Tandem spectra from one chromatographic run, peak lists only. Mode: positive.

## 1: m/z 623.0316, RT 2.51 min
Intermediate [5–20 %]: m/z 289.930; 331.943; 351.949; 413.970; 415.965; 455.982; 457.980; 541.007
Dominant [> 20 %]: m/z 393.963; 475.990; 477.984; 540.004; 558.014; 623.031

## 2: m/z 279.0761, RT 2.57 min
Minor [≤ 5 %]: m/z 105.038; 123.048; 125.040
Intermediate [5–20 %]: m/z 122.040; 125.060; 205.023; 213.094; 279.076
Dominant [> 20 %]: m/z 92.015; 108.012; 124.057; 155.986; 186.011; 204.022

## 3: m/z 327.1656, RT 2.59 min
Intermediate [5–20 %]: m/z 116.040; 123.048; 129.042; 325.113
Dominant [> 20 %]: m/z 325.151; 327.167

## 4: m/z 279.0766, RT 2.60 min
Minor [≤ 5 %]: m/z 95.026; 156.989; 205.025
Intermediate [5–20 %]: m/z 110.028; 122.042; 125.059; 279.077
Dominant [> 20 %]: m/z 92.015; 108.012; 124.057; 155.986; 186.011; 204.023; 213.094

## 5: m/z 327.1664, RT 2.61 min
Minor [≤ 5 %]: m/z 86.060; 123.051; 136.048; 149.071; 155.042; 185.141; 225.088; 325.112
Intermediate [5–20 %]: m/z 325.149
Dominant [> 20 %]: m/z 327.166

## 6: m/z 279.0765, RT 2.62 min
Minor [≤ 5 %]: m/z 109.016; 110.028; 123.049
Intermediate [5–20 %]: m/z 95.026; 122.041; 125.060; 279.076
Dominant [> 20 %]: m/z 92.015; 108.012; 124.057; 155.986; 186.011; 204.023; 213.094

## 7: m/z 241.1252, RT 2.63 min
Dominant [> 20 %]: m/z 81.033; 95.014; 107.054; 109.069; 111.048; 119.055; 122.042; 123.049; 125.066; 135.052; 137.068; 139.047; 153.066; 241.124

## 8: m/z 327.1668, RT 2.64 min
Minor [≤ 5 %]: m/z 84.923; 119.055; 151.014; 169.108; 191.059; 203.089; 205.042; 223.042; 235.042; 307.141
Intermediate [5–20 %]: m/z 325.146
Dominant [> 20 %]: m/z 327.166

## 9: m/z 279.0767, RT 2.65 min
Minor [≤ 5 %]: m/z 95.026; 109.016; 125.041
Intermediate [5–20 %]: m/z 122.040; 123.049; 125.060; 279.078
Dominant [> 20 %]: m/z 92.015; 108.012; 124.057; 155.986; 186.011; 204.023; 213.094

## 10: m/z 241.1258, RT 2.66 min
Dominant [> 20 %]: m/z 91.020; 93.035; 95.015; 107.017; 109.069; 111.049; 119.056; 121.035; 122.042; 123.050; 125.066; 135.052; 137.068; 153.065

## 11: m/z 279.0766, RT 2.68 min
Intermediate [5–20 %]: m/z 92.015; 95.025; 109.015; 122.042; 123.051; 125.057; 279.077
Dominant [> 20 %]: m/z 108.013; 120.050; 124.057; 155.985; 186.010; 204.023; 213.094

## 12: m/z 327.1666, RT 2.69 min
Minor [≤ 5 %]: m/z 181.057; 197.063; 215.119; 221.109; 267.180; 297.151; 307.142; 311.169; 325.113
Dominant [> 20 %]: m/z 325.149; 327.167

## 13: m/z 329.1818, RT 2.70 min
Minor [≤ 5 %]: m/z 72.042; 103.021; 109.035; 121.070; 135.053; 147.053; 171.127; 189.070; 225.054; 282.191; 309.062; 327.130
Dominant [> 20 %]: m/z 327.165; 329.181

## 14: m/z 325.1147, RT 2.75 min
Dominant [> 20 %]: m/z 86.059; 136.994; 139.046; 183.043; 209.059; 267.106; 309.153; 323.138

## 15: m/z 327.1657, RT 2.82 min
Minor [≤ 5 %]: m/z 99.009; 117.039; 130.036; 147.090; 181.068; 192.045; 213.060; 238.064
Intermediate [5–20 %]: m/z 105.037; 167.082; 309.154; 325.112
Dominant [> 20 %]: m/z 325.151; 327.166

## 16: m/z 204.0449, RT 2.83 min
Minor [≤ 5 %]: m/z 89.003; 134.031; 145.022; 163.033
Intermediate [5–20 %]: m/z 116.018
Dominant [> 20 %]: m/z 144.018; 162.030

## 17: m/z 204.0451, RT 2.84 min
Intermediate [5–20 %]: m/z 89.002; 131.059; 159.040; 163.035
Dominant [> 20 %]: m/z 116.018; 144.017; 162.030

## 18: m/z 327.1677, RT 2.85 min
Minor [≤ 5 %]: m/z 70.026; 95.018; 147.054; 147.089; 149.003; 194.028; 201.067; 237.092; 265.132; 309.154
Intermediate [5–20 %]: m/z 180.041; 325.115
Dominant [> 20 %]: m/z 325.151; 327.167

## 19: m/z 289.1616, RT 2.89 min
Intermediate [5–20 %]: m/z 109.033; 121.070; 136.012; 168.114; 199.041; 202.030; 255.034; 272.041
Dominant [> 20 %]: m/z 153.015; 170.036; 196.114; 198.034; 226.031; 254.028

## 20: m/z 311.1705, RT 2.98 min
Minor [≤ 5 %]: m/z 149.037; 195.059; 207.081; 219.080; 293.159
Intermediate [5–20 %]: m/z 117.038; 159.053; 309.121; 309.154
Dominant [> 20 %]: m/z 311.169

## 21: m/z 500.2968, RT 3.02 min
Intermediate [5–20 %]: m/z 133.072; 196.038; 216.117; 221.108; 222.093; 355.110; 482.289; 483.293; 497.224; 498.230; 498.280
Dominant [> 20 %]: m/z 456.305; 484.299; 500.295

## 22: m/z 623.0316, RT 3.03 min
Intermediate [5–20 %]: m/z 289.929; 331.942; 351.951; 413.969; 415.966; 455.982; 457.979; 541.005
Dominant [> 20 %]: m/z 393.963; 475.989; 477.985; 540.004; 558.014; 623.032

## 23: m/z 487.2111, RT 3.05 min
Intermediate [5–20 %]: m/z 105.036; 131.058; 157.073; 171.093; 213.109; 219.048; 222.096; 224.037; 290.049; 323.114; 335.082; 485.220; 485.266
Dominant [> 20 %]: m/z 487.211

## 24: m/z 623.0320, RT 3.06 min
Intermediate [5–20 %]: m/z 289.930; 331.942; 351.950; 413.969; 415.965; 457.978; 475.990; 541.006
Dominant [> 20 %]: m/z 393.963; 455.982; 477.984; 540.004; 558.015; 623.032

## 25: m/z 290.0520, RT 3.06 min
Intermediate [5–20 %]: m/z 120.997; 124.009; 152.008; 164.010; 198.033; 228.046; 272.039
Dominant [> 20 %]: m/z 153.015; 216.046; 226.031; 227.037; 244.044; 254.027; 290.053

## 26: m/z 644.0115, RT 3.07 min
Intermediate [5–20 %]: m/z 244.044; 290.053; 311.170; 313.185; 317.171; 335.173; 351.125; 352.104; 356.165; 399.190; 602.024; 642.248; 644.008
Dominant [> 20 %]: m/z 355.162

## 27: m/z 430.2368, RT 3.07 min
Minor [≤ 5 %]: m/z 81.032; 102.059; 124.089; 160.045; 176.067; 218.106; 242.121
Intermediate [5–20 %]: m/z 99.010; 115.007; 123.086; 217.107; 430.238
Dominant [> 20 %]: m/z 159.040; 216.104

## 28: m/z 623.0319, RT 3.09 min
Intermediate [5–20 %]: m/z 289.930; 331.943; 351.951; 413.970; 415.966; 455.982; 457.977; 475.990; 541.007
Dominant [> 20 %]: m/z 393.963; 477.985; 540.004; 558.015; 623.032

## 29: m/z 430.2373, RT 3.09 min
Minor [≤ 5 %]: m/z 176.070; 220.042; 427.223
Intermediate [5–20 %]: m/z 81.034; 99.011; 102.058; 115.008; 123.087; 217.107; 242.123; 428.225; 430.238
Dominant [> 20 %]: m/z 159.039; 216.103

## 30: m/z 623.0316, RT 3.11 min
Intermediate [5–20 %]: m/z 289.930; 331.943; 351.950; 413.970; 415.966; 455.982; 457.979; 541.005
Dominant [> 20 %]: m/z 393.963; 475.989; 477.985; 540.004; 558.015; 623.031

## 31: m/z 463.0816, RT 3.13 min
Intermediate [5–20 %]: m/z 120.049; 137.033; 158.091; 161.070; 163.091; 223.110; 259.114; 263.074; 307.138; 308.138; 444.270; 461.225
Dominant [> 20 %]: m/z 287.042; 288.046

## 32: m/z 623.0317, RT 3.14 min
Intermediate [5–20 %]: m/z 289.930; 331.943; 351.950; 413.970; 415.965; 455.982; 457.979; 475.990; 541.006
Dominant [> 20 %]: m/z 393.963; 477.985; 540.004; 558.015; 623.031

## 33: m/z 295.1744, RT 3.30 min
Minor [≤ 5 %]: m/z 119.057; 147.055; 177.067; 179.078; 203.091; 275.146
Intermediate [5–20 %]: m/z 145.075; 149.068; 279.136; 293.155
Dominant [> 20 %]: m/z 295.174

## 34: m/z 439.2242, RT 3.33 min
Minor [≤ 5 %]: m/z 100.081; 119.055; 120.054; 173.073; 203.033; 222.095; 259.150; 277.160; 370.179; 437.173
Intermediate [5–20 %]: m/z 369.179; 437.207; 437.251
Dominant [> 20 %]: m/z 439.224

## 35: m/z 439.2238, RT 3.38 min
Minor [≤ 5 %]: m/z 119.056; 147.091; 177.069; 191.083; 211.076; 377.224
Intermediate [5–20 %]: m/z 203.033; 208.075; 259.149; 277.165; 369.179; 437.208; 437.239
Dominant [> 20 %]: m/z 439.225

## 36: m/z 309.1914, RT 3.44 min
Minor [≤ 5 %]: m/z 165.071; 170.054; 173.073; 180.999; 233.133; 293.153; 307.173
Intermediate [5–20 %]: m/z 79.018; 81.033; 131.057; 159.090; 185.074; 291.179
Dominant [> 20 %]: m/z 309.192

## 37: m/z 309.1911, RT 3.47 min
Minor [≤ 5 %]: m/z 107.053; 109.068; 121.072; 137.066; 143.058; 165.067; 171.089; 203.085; 291.063
Intermediate [5–20 %]: m/z 91.019; 105.036; 291.180; 292.213
Dominant [> 20 %]: m/z 309.191

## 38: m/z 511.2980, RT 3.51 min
Intermediate [5–20 %]: m/z 93.036; 109.033; 139.044; 143.058; 149.069; 205.064; 231.116; 241.102; 454.259; 508.295; 509.306
Dominant [> 20 %]: m/z 453.258; 509.270; 511.299

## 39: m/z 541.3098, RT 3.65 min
Minor [≤ 5 %]: m/z 119.056; 149.069; 185.109; 229.125; 279.155; 351.239; 496.306; 497.238; 520.326; 525.282; 527.288
Intermediate [5–20 %]: m/z 539.249; 539.289
Dominant [> 20 %]: m/z 541.311

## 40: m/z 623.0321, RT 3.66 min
Intermediate [5–20 %]: m/z 289.930; 331.943; 351.950; 413.970; 415.965; 455.981; 457.978; 475.990; 541.006
Dominant [> 20 %]: m/z 393.963; 477.985; 540.004; 558.014; 623.032

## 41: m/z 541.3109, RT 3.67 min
Minor [≤ 5 %]: m/z 109.070; 121.071; 140.043; 147.976; 223.080; 229.127; 231.122; 293.122; 307.140; 538.312; 539.189
Intermediate [5–20 %]: m/z 161.109
Dominant [> 20 %]: m/z 539.290; 541.312

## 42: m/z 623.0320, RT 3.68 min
Intermediate [5–20 %]: m/z 289.929; 331.944; 351.949; 413.970; 415.966; 455.983; 457.979; 541.007
Dominant [> 20 %]: m/z 393.963; 475.989; 477.985; 540.003; 558.016; 623.031

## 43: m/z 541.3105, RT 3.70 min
Minor [≤ 5 %]: m/z 133.073; 151.085; 158.060; 159.090; 184.053; 233.107; 347.108; 405.209; 499.271; 523.301
Intermediate [5–20 %]: m/z 425.264; 538.288
Dominant [> 20 %]: m/z 539.296; 541.310

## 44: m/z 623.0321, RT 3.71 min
Intermediate [5–20 %]: m/z 289.930; 331.943; 351.950; 413.969; 415.964; 455.981; 457.978; 475.989; 541.008
Dominant [> 20 %]: m/z 393.963; 477.985; 540.004; 558.015; 623.032

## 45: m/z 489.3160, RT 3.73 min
Intermediate [5–20 %]: m/z 123.087; 131.056; 135.087; 145.073; 171.095; 189.140; 471.309; 487.298
Dominant [> 20 %]: m/z 159.092; 173.109; 175.088; 187.125; 314.067; 329.090

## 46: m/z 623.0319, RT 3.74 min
Intermediate [5–20 %]: m/z 289.929; 331.943; 351.950; 393.964; 413.972; 415.966; 455.983; 457.978; 475.988; 541.008
Dominant [> 20 %]: m/z 477.985; 540.004; 558.015; 623.032

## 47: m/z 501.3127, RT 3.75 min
Dominant [> 20 %]: m/z 107.054; 119.054; 121.071; 133.074; 145.074; 159.092; 161.108; 173.108; 185.112; 199.126; 205.137; 467.308; 499.294; 501.318

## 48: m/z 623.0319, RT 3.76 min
Intermediate [5–20 %]: m/z 289.928; 331.943; 351.951; 413.971; 415.966; 455.981; 457.979; 541.007
Dominant [> 20 %]: m/z 393.963; 475.989; 477.985; 540.004; 558.015; 623.031

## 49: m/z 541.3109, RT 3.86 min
Intermediate [5–20 %]: m/z 107.054; 147.094; 159.091; 161.075; 325.107; 429.259; 495.299; 498.324; 525.321; 527.336; 539.220
Dominant [> 20 %]: m/z 497.318; 539.298; 541.309

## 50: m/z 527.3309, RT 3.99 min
Minor [≤ 5 %]: m/z 147.091; 159.091; 222.097; 229.122; 245.142; 429.290; 437.256; 483.271; 483.335; 509.314; 524.304; 525.231
Dominant [> 20 %]: m/z 525.316; 527.331

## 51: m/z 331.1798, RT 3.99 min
Intermediate [5–20 %]: m/z 119.054; 133.072; 145.038; 157.076; 159.091; 171.059; 175.089; 204.090; 229.104; 267.160
Dominant [> 20 %]: m/z 159.054; 203.086; 313.167; 331.177

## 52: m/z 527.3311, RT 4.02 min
Minor [≤ 5 %]: m/z 95.050; 133.074; 159.093; 173.110; 275.187; 287.148; 293.202; 399.201; 465.268; 483.349; 511.255; 524.305
Dominant [> 20 %]: m/z 525.313; 527.331

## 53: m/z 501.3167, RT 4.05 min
Intermediate [5–20 %]: m/z 135.089; 145.075; 171.092; 173.106; 175.124; 219.120; 455.312
Dominant [> 20 %]: m/z 119.055; 187.127; 203.124; 457.324; 483.305; 499.303; 501.315

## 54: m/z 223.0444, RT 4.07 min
Minor [≤ 5 %]: m/z 180.954; 214.965
Intermediate [5–20 %]: m/z 73.009; 163.036; 169.011; 191.983; 192.977; 196.952; 208.012; 209.992; 210.989
Dominant [> 20 %]: m/z 190.979; 207.013; 208.992

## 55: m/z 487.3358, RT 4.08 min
Intermediate [5–20 %]: m/z 107.055; 121.071; 133.072; 159.091; 161.108; 173.109; 175.125; 185.109; 187.125; 205.138; 233.138
Dominant [> 20 %]: m/z 189.141; 199.126; 487.338

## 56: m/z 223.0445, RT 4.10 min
Intermediate [5–20 %]: m/z 132.985; 150.998; 169.013; 189.000; 191.978; 192.975; 195.026; 196.953; 208.014; 209.991; 210.992
Dominant [> 20 %]: m/z 190.979; 207.011; 208.992

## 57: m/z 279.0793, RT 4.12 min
Minor [≤ 5 %]: m/z 91.020; 131.058; 171.015; 203.035
Intermediate [5–20 %]: m/z 173.027; 202.029; 220.043
Dominant [> 20 %]: m/z 201.026; 219.038; 279.078

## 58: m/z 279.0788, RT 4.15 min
Minor [≤ 5 %]: m/z 81.034; 93.035; 95.050
Intermediate [5–20 %]: m/z 91.021; 173.026; 202.029; 220.041
Dominant [> 20 %]: m/z 201.025; 219.037; 279.079

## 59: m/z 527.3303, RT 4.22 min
Minor [≤ 5 %]: m/z 161.035; 173.107; 183.097; 259.118; 409.226
Intermediate [5–20 %]: m/z 184.049; 201.141; 467.270; 485.281; 507.267; 509.283; 524.293
Dominant [> 20 %]: m/z 525.316; 527.332

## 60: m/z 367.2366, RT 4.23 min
Minor [≤ 5 %]: m/z 121.076; 159.095; 183.043; 249.104
Intermediate [5–20 %]: m/z 119.055; 195.076; 207.087; 365.219
Dominant [> 20 %]: m/z 367.236

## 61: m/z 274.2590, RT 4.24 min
Minor [≤ 5 %]: m/z 107.054; 135.089; 157.075; 213.144; 230.230; 257.251
Intermediate [5–20 %]: m/z 88.040; 102.058; 106.054; 256.246
Dominant [> 20 %]: m/z 274.259

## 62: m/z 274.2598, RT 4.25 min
Minor [≤ 5 %]: m/z 70.025; 95.052; 107.056; 109.068; 212.219; 230.230; 231.233; 257.248
Intermediate [5–20 %]: m/z 88.040; 102.057; 106.053; 256.246
Dominant [> 20 %]: m/z 274.259

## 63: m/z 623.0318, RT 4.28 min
Intermediate [5–20 %]: m/z 289.929; 331.943; 351.949; 393.962; 413.970; 415.965; 455.983; 457.978; 475.989; 541.007
Dominant [> 20 %]: m/z 477.985; 540.004; 558.015; 623.032

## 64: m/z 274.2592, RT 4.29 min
Minor [≤ 5 %]: m/z 119.054
Intermediate [5–20 %]: m/z 88.040; 106.057
Dominant [> 20 %]: m/z 256.247; 274.259

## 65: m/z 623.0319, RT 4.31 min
Intermediate [5–20 %]: m/z 289.929; 331.942; 351.950; 413.971; 415.967; 455.982; 457.979; 475.990; 541.006
Dominant [> 20 %]: m/z 393.964; 477.985; 540.004; 558.015; 623.032

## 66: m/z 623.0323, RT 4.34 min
Intermediate [5–20 %]: m/z 289.930; 331.941; 351.950; 413.970; 415.965; 455.982; 457.978; 541.007
Dominant [> 20 %]: m/z 393.962; 475.989; 477.985; 540.004; 558.015; 623.032

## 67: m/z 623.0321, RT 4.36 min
Intermediate [5–20 %]: m/z 289.930; 331.943; 351.949; 393.963; 413.970; 415.965; 455.983; 457.978; 475.989; 541.006
Dominant [> 20 %]: m/z 477.985; 540.004; 558.015; 623.031

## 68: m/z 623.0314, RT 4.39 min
Intermediate [5–20 %]: m/z 289.930; 331.943; 351.950; 413.971; 415.965; 457.979; 541.008
Dominant [> 20 %]: m/z 393.964; 455.983; 475.989; 477.985; 540.004; 558.015; 623.032

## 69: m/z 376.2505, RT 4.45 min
Minor [≤ 5 %]: m/z 208.124; 210.111; 219.094; 276.163; 294.177; 358.241
Intermediate [5–20 %]: m/z 209.108; 218.110; 275.162; 293.174; 303.178
Dominant [> 20 %]: m/z 292.189; 302.173; 376.251

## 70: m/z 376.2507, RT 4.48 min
Minor [≤ 5 %]: m/z 125.042; 126.025; 208.125; 210.094; 276.163; 303.177; 358.236
Intermediate [5–20 %]: m/z 209.108; 218.110; 275.161; 293.174
Dominant [> 20 %]: m/z 292.189; 302.174; 376.251

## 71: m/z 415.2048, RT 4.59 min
Minor [≤ 5 %]: m/z 83.013; 91.020; 105.037; 117.039; 133.035
Intermediate [5–20 %]: m/z 107.053; 120.059; 135.053
Dominant [> 20 %]: m/z 119.055

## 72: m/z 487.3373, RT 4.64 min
Intermediate [5–20 %]: m/z 133.072; 173.109; 175.124; 187.126; 189.142; 217.139; 405.309; 441.332; 451.316; 467.310; 468.314; 469.325
Dominant [> 20 %]: m/z 485.322; 487.337

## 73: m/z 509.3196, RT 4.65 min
Dominant [> 20 %]: m/z 507.305; 509.319

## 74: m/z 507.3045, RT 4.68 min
Intermediate [5–20 %]: m/z 109.068; 119.056; 121.071; 159.091; 161.068; 173.109; 175.125; 179.089; 184.053; 187.090; 187.126; 441.330; 505.276
Dominant [> 20 %]: m/z 507.305

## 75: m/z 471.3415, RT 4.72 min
Dominant [> 20 %]: m/z 121.070; 133.073; 135.089; 145.074; 147.090; 159.093; 161.108; 175.125; 177.140; 187.127; 189.142; 201.142; 219.155; 471.346

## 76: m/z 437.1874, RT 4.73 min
Intermediate [5–20 %]: m/z 119.055; 123.087; 145.074; 147.089; 149.108; 189.143; 191.157; 201.141; 205.172; 215.157; 243.193
Dominant [> 20 %]: m/z 121.071; 203.157; 437.185

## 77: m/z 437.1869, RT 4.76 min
Intermediate [5–20 %]: m/z 93.035; 123.086; 137.104; 147.092; 201.143
Dominant [> 20 %]: m/z 95.050; 121.071; 135.089; 149.106; 189.142; 191.158; 203.157; 205.177; 437.187

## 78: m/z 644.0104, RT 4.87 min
Minor [≤ 5 %]: m/z 122.076; 135.089; 277.202; 623.249
Intermediate [5–20 %]: m/z 107.054; 185.020; 333.192; 479.334; 641.259
Dominant [> 20 %]: m/z 641.402; 642.409

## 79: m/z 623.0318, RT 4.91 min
Intermediate [5–20 %]: m/z 289.930; 331.943; 351.950; 393.963; 413.970; 415.966; 455.983; 457.978; 541.006
Dominant [> 20 %]: m/z 475.989; 477.985; 540.004; 558.015; 623.032

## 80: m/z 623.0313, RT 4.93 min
Intermediate [5–20 %]: m/z 289.930; 331.943; 351.949; 393.963; 413.970; 415.965; 455.982; 457.977; 475.990; 541.007
Dominant [> 20 %]: m/z 477.985; 540.004; 558.015; 623.032

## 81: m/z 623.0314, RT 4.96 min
Intermediate [5–20 %]: m/z 289.930; 331.943; 351.950; 413.969; 415.966; 455.983; 457.978; 541.006
Dominant [> 20 %]: m/z 393.962; 475.989; 477.985; 540.004; 558.015; 623.031

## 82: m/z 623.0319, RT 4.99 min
Intermediate [5–20 %]: m/z 289.931; 331.943; 351.949; 413.970; 415.966; 455.983; 457.979; 541.005
Dominant [> 20 %]: m/z 393.962; 475.990; 477.985; 540.004; 558.016; 623.032

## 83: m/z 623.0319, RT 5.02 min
Intermediate [5–20 %]: m/z 289.930; 331.943; 351.949; 413.969; 415.966; 455.983; 457.976; 541.005
Dominant [> 20 %]: m/z 393.962; 475.989; 477.985; 540.004; 558.015; 623.032

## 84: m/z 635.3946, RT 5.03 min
Intermediate [5–20 %]: m/z 109.068; 149.106; 215.156; 408.326; 589.217
Dominant [> 20 %]: m/z 147.017; 148.021; 159.092; 187.126; 189.142; 201.144; 219.154; 407.323; 621.232

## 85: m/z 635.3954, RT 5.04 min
Intermediate [5–20 %]: m/z 119.055; 161.107; 203.156; 217.138; 219.156; 408.324
Dominant [> 20 %]: m/z 147.018; 187.126; 189.141; 201.143; 261.170; 407.326; 453.329; 621.234

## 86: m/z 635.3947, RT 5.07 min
Intermediate [5–20 %]: m/z 159.091; 177.142; 203.159; 213.144; 215.159; 217.139; 219.155; 453.333; 454.335
Dominant [> 20 %]: m/z 147.017; 187.126; 189.140; 201.143; 407.326

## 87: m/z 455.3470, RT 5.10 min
Dominant [> 20 %]: m/z 95.051; 107.054; 119.055; 133.073; 135.089; 147.090; 161.108; 163.123; 175.125; 189.141; 201.142; 203.159; 247.154; 453.331

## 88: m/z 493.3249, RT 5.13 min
Minor [≤ 5 %]: m/z 93.035; 99.011; 109.068; 121.072; 137.100; 145.075; 147.089; 151.120; 157.072; 159.091; 185.110; 189.147; 491.306
Dominant [> 20 %]: m/z 493.324

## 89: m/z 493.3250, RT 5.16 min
Minor [≤ 5 %]: m/z 107.057; 109.070; 121.069; 147.089; 149.107; 177.137; 189.141; 437.334; 491.270; 491.298
Intermediate [5–20 %]: m/z 133.073; 175.127; 203.159
Dominant [> 20 %]: m/z 493.324

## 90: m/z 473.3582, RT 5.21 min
Intermediate [5–20 %]: m/z 133.073; 147.090; 175.124; 201.143; 206.142
Dominant [> 20 %]: m/z 107.053; 177.140; 187.126; 189.142; 203.159; 205.138; 207.154; 409.338; 471.343

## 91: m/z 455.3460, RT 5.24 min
Dominant [> 20 %]: m/z 107.054; 119.055; 121.071; 133.073; 135.087; 147.090; 161.108; 175.124; 177.140; 189.141; 201.143; 203.160; 205.138; 215.161

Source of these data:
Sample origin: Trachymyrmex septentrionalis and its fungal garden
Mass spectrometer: impact HD
Study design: Extracts of Trachymyrmex septentrionalis fungus gardens were collected on sampling trips in New Jersey (2017) and North Carolina (2019) and profiled by LC-MS/MS. The design is observational, comparing sampling region and garden chamber, with blanks, QC and standards included.
This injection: material: fungus garden; extract: dichloromethane:methanol 2:1; latitude and longitude as deposited: 35.86 N, 78.76 W
Title: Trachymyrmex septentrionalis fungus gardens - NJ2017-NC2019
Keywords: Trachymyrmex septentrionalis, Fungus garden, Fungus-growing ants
